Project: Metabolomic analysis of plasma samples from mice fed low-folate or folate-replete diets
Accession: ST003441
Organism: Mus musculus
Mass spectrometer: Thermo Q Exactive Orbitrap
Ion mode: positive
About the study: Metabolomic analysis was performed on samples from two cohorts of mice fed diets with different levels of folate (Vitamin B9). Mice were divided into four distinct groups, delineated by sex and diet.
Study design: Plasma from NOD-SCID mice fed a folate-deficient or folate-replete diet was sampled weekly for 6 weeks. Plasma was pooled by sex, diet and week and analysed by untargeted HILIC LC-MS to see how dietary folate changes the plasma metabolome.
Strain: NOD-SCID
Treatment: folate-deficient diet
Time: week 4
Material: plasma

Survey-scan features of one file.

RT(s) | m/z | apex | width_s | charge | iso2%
99 | 92.732 | 1.5e6 | 22 | - | -
99 | 800.615 | 1.2e6 | 23 | - | -
99 | 766.572 | 9.2e5 | 20 | 1 | -
99 | 758.624 | 9.1e5 | 18 | 1 | -
99 | 744.589 | 7.7e5 | 17 | - | -
99 | 807.634 | 7.0e5 | 16 | - | -
99 | 828.550 | 5.8e5 | 17 | 1 | -
99 | 786.674 | 5.7e5 | 14 | - | -
99 | 608.462 | 5.5e5 | 16 | - | -
100 | 810.599 | 7.3e7 | 24 | 1 | 27
100 | 760.580 | 5.7e7 | 23 | 1 | 11
100 | 703.573 | 7.2e6 | 23 | 1 | -
100 | 780.552 | 6.0e6 | 18 | - | -
100 | 90.066 | 3.4e6 | 7 | - | -
100 | 84.283 | 2.5e6 | 23 | - | -
100 | 84.508 | 1.9e6 | 10 | - | -
100 | 773.586 | 1.5e6 | 18 | - | -
100 | 733.556 | 1.0e6 | 21 | - | -
100 | 744.553 | 9.6e5 | 18 | - | -
100 | 838.626 | 9.4e5 | 24 | 1 | -
100 | 87.509 | 6.5e5 | 25 | - | -
100 | 369.351 | 5.7e5 | 22 | - | -
100 | 90.290 | 5.3e5 | 5 | - | -
101 | 786.598 | 1.1e8 | 24 | 1 | 17
101 | 376.259 | 1.4e7 | 17 | 1 | 4
101 | 87.399 | 5.1e6 | 24 | - | -
101 | 734.568 | 3.3e6 | 24 | 1 | -
101 | 87.511 | 2.5e6 | 24 | - | -
101 | 794.603 | 2.3e6 | 20 | - | -
101 | 310.310 | 1.8e6 | 16 | - | -
101 | 768.588 | 1.6e6 | 23 | 1 | -
101 | 312.326 | 1.5e6 | 17 | 1 | -
101 | 87.398 | 1.2e6 | 27 | - | -
101 | 84.620 | 1.1e6 | 21 | - | -
101 | 689.557 | 7.2e5 | 21 | - | -
101 | 746.567 | 6.8e5 | 20 | - | -
101 | 820.619 | 6.5e5 | 24 | - | -
101 | 860.612 | 6.0e5 | 21 | 1 | -
101 | 184.070 | 5.1e5 | 31 | - | -
102 | 393.286 | 2.0e7 | 16 | 1 | 3
102 | 701.557 | 1.5e6 | 23 | 1 | -
102 | 731.605 | 1.1e6 | 23 | - | -
102 | 265.252 | 8.9e5 | 13 | - | -
102 | 746.604 | 7.0e5 | 22 | - | -
102 | 245.226 | 5.7e5 | 15 | - | -
104 | 84.508 | 1.8e6 | 14 | - | -
104 | 811.666 | 1.2e6 | 30 | 1 | -
104 | 329.005 | 8.8e5 | 15 | - | -
104 | 774.595 | 8.5e5 | 23 | - | -
104 | 315.174 | 7.2e5 | 13 | - | -
104 | 219.195 | 6.7e5 | 13 | - | -
104 | 506.362 | 6.6e5 | 17 | - | -
105 | 282.279 | 3.7e7 | 14 | 1 | 2
105 | 280.263 | 2.0e7 | 16 | 1 | -
105 | 815.632 | 8.3e5 | 20 | 1 | -
105 | 801.617 | 6.3e5 | 28 | - | -
106 | 125.000 | 2.7e6 | 27 | - | -
106 | 263.237 | 2.2e6 | 16 | 1 | -
106 | 298.274 | 2.1e6 | 20 | - | -
106 | 256.263 | 1.8e6 | 15 | 1 | -
106 | 254.248 | 8.9e5 | 9 | - | -
106 | 308.294 | 7.3e5 | 14 | - | -
106 | 563.551 | 6.7e5 | 13 | - | -
106 | 787.662 | 5.0e5 | 7 | - | -
107 | 239.164 | 3.4e6 | 8 | 1 | -
107 | 585.271 | 8.3e5 | 14 | 1 | -
107 | 327.008 | 7.5e5 | 17 | - | -
107 | 566.322 | 5.7e5 | 20 | - | -
107 | 796.618 | 5.4e5 | 24 | - | -
108 | 344.243 | 1.2e6 | 13 | 1 | -
108 | 171.138 | 8.1e5 | 12 | - | -
108 | 551.391 | 6.8e5 | 13 | - | -
108 | 297.242 | 4.9e5 | 16 | - | -
109 | 568.339 | 3.0e7 | 22 | 1 | 6
109 | 524.330 | 6.6e5 | 24 | - | -
109 | 324.289 | 5.0e5 | 16 | - | -
110 | 115.112 | 9.8e6 | 6 | 1 | -
110 | 124.087 | 2.9e6 | 17 | - | -
110 | 526.292 | 1.5e6 | 22 | - | -
110 | 502.293 | 1.4e6 | 20 | - | -
110 | 156.138 | 1.2e6 | 10 | - | -
110 | 316.284 | 1.0e6 | 15 | - | -
110 | 101.060 | 9.6e5 | 566 | - | -
110 | 314.269 | 8.8e5 | 17 | 1 | -
110 | 519.327 | 8.5e5 | 29 | - | -
110 | 292.227 | 8.0e5 | 20 | - | -
110 | 163.075 | 7.6e5 | 9 | - | -
110 | 552.403 | 7.2e5 | 20 | 1 | -
110 | 277.216 | 6.6e5 | 16 | - | -
110 | 295.226 | 5.9e5 | 20 | - | -
112 | 544.340 | 5.6e7 | 22 | 1 | -
112 | 191.164 | 3.9e7 | 10 | 1 | -
112 | 546.357 | 1.1e7 | 23 | 1 | -
112 | 173.154 | 3.0e6 | 8 | 1 | -
112 | 280.136 | 2.1e6 | 16 | 1 | -
112 | 482.324 | 2.1e6 | 24 | - | -
112 | 294.242 | 2.0e6 | 18 | 1 | -
112 | 550.388 | 1.5e6 | 27 | - | -
112 | 208.191 | 1.4e6 | 8 | - | -
112 | 478.292 | 1.3e6 | 20 | 1 | -
112 | 480.309 | 7.8e5 | 21 | - | -
113 | 524.371 | 1.2e8 | 25 | 1 | 5
113 | 522.356 | 5.2e7 | 23 | 1 | -
113 | 184.073 | 1.5e7 | 35 | 1 | -
113 | 296.258 | 4.5e6 | 16 | 1 | -
113 | 813.681 | 2.4e6 | 44 | 1 | 24
113 | 278.248 | 2.3e6 | 20 | 1 | -
113 | 548.373 | 1.8e6 | 21 | 1 | -
113 | 400.342 | 1.1e6 | 20 | 1 | -
113 | 538.387 | 1.0e6 | 24 | 1 | -
113 | 100.076 | 9.7e5 | 8 | - | -
113 | 308.222 | 6.6e5 | 17 | - | -
113 | 253.143 | 5.8e5 | 9 | - | -
114 | 520.340 | 1.5e8 | 22 | 1 | -
114 | 510.355 | 2.5e6 | 24 | 1 | -
114 | 237.148 | 1.3e6 | 12 | - | -
114 | 279.232 | 1.2e6 | 16 | - | -
114 | 276.232 | 1.1e6 | 17 | - | -
114 | 158.154 | 1.0e6 | 13 | - | -
114 | 426.357 | 9.9e5 | 22 | 1 | -
114 | 296.131 | 6.6e5 | 12 | - | -
114 | 328.248 | 6.5e5 | 23 | - | -
114 | 424.342 | 5.8e5 | 18 | - | -
115 | 496.340 | 1.9e8 | 22 | 1 | 5
115 | 542.323 | 2.8e6 | 27 | 1 | -
115 | 228.196 | 1.7e6 | 22 | - | -
115 | 495.328 | 1.4e6 | 20 | - | -
115 | 330.264 | 8.0e5 | 15 | - | -
115 | 508.339 | 6.3e5 | 20 | - | -
115 | 113.060 | 5.7e5 | 7 | - | -
115 | 332.279 | 5.1e5 | 15 | - | -
116 | 310.237 | 1.1e6 | 17 | 1 | -
116 | 254.211 | 9.2e5 | 6 | - | -
116 | 251.185 | 8.2e5 | 9 | - | -
116 | 255.159 | 8.0e5 | 8 | - | -
116 | 520.373 | 6.1e5 | 13 | - | -
117 | 312.253 | 1.0e6 | 25 | 1 | -
117 | 482.360 | 8.5e5 | 21 | 1 | -
117 | 483.328 | 6.2e5 | 21 | - | -
117 | 991.670 | 5.0e5 | 18 | 1 | -
119 | 494.324 | 5.0e6 | 20 | - | -
119 | 518.323 | 2.7e6 | 30 | - | -
119 | 454.293 | 1.3e6 | 23 | 1 | -
119 | 370.295 | 9.0e5 | 14 | - | -
119 | 163.133 | 6.0e5 | 8 | - | -
120 | 73.065 | 2.1e6 | 18 | - | -
120 | 468.308 | 9.8e5 | 16 | 1 | -
120 | 432.280 | 5.9e5 | 10 | - | -
121 | 269.099 | 7.4e5 | 22 | - | -
122 | 117.091 | 2.4e6 | 17 | - | -
122 | 149.023 | 2.1e6 | 138 | 1 | -
122 | 131.107 | 1.1e6 | 6 | - | -
122 | 372.310 | 6.0e5 | 16 | - | -
123 | 149.117 | 6.1e6 | 7 | 1 | -
123 | 179.128 | 8.7e5 | 8 | - | -
123 | 478.328 | 6.5e5 | 6 | - | -
124 | 198.185 | 1.7e6 | 7 | - | -
124 | 180.175 | 1.3e6 | 7 | - | -
124 | 388.254 | 1.2e6 | 8 | - | -
124 | 512.335 | 8.1e5 | 14 | 1 | -
124 | 346.259 | 4.9e5 | 13 | - | -
125 | 226.180 | 2.4e7 | 7 | 1 | -
125 | 244.191 | 8.2e6 | 7 | 1 | -
125 | 193.143 | 1.0e6 | 7 | - | -
125 | 208.170 | 1.0e6 | 6 | - | -
125 | 200.128 | 8.7e5 | 7 | - | -
125 | 163.148 | 5.0e5 | 8 | - | -
127 | 89.060 | 2.9e7 | 5 | 1 | -
127 | 344.228 | 1.5e6 | 8 | 1 | -
127 | 327.201 | 5.1e5 | 7 | - | -
128 | 135.102 | 2.1e8 | 7 | 1 | 1
128 | 73.065 | 1.8e7 | 7 | 1 | -
128 | 117.091 | 1.4e7 | 7 | 1 | -
128 | 114.091 | 1.3e7 | 7 | 1 | -
128 | 130.086 | 6.9e6 | 7 | 1 | -
128 | 152.128 | 6.3e6 | 7 | 1 | -
128 | 312.218 | 1.5e6 | 6 | - | -
128 | 91.075 | 5.4e5 | 7 | - | -
129 | 258.170 | 6.1e5 | 9 | - | -
130 | 212.165 | 1.8e7 | 5 | 1 | -
130 | 230.175 | 4.9e6 | 6 | 1 | -
130 | 283.175 | 4.0e6 | 6 | 1 | -
130 | 300.201 | 3.6e6 | 6 | 1 | -
130 | 346.222 | 1.7e6 | 8 | - | -
130 | 166.159 | 1.6e6 | 6 | - | -
130 | 184.170 | 1.6e6 | 7 | 1 | -
130 | 182.154 | 7.4e5 | 8 | - | -
130 | 194.154 | 6.9e5 | 6 | - | -
130 | 210.149 | 6.7e5 | 6 | - | -
130 | 314.232 | 6.6e5 | 7 | - | -
131 | 302.196 | 1.3e8 | 5 | 1 | 2
131 | 239.149 | 2.4e7 | 5 | 1 | 2
131 | 198.149 | 2.3e7 | 6 | 1 | -
131 | 248.222 | 6.2e6 | 9 | 1 | -
131 | 216.159 | 4.9e6 | 6 | 1 | -
131 | 124.087 | 3.5e6 | 99 | 1 | -
131 | 256.175 | 3.3e6 | 5 | - | -
131 | 170.154 | 3.3e6 | 6 | 1 | -
131 | 152.143 | 3.0e6 | 5 | - | -
131 | 135.117 | 1.6e6 | 6 | - | -
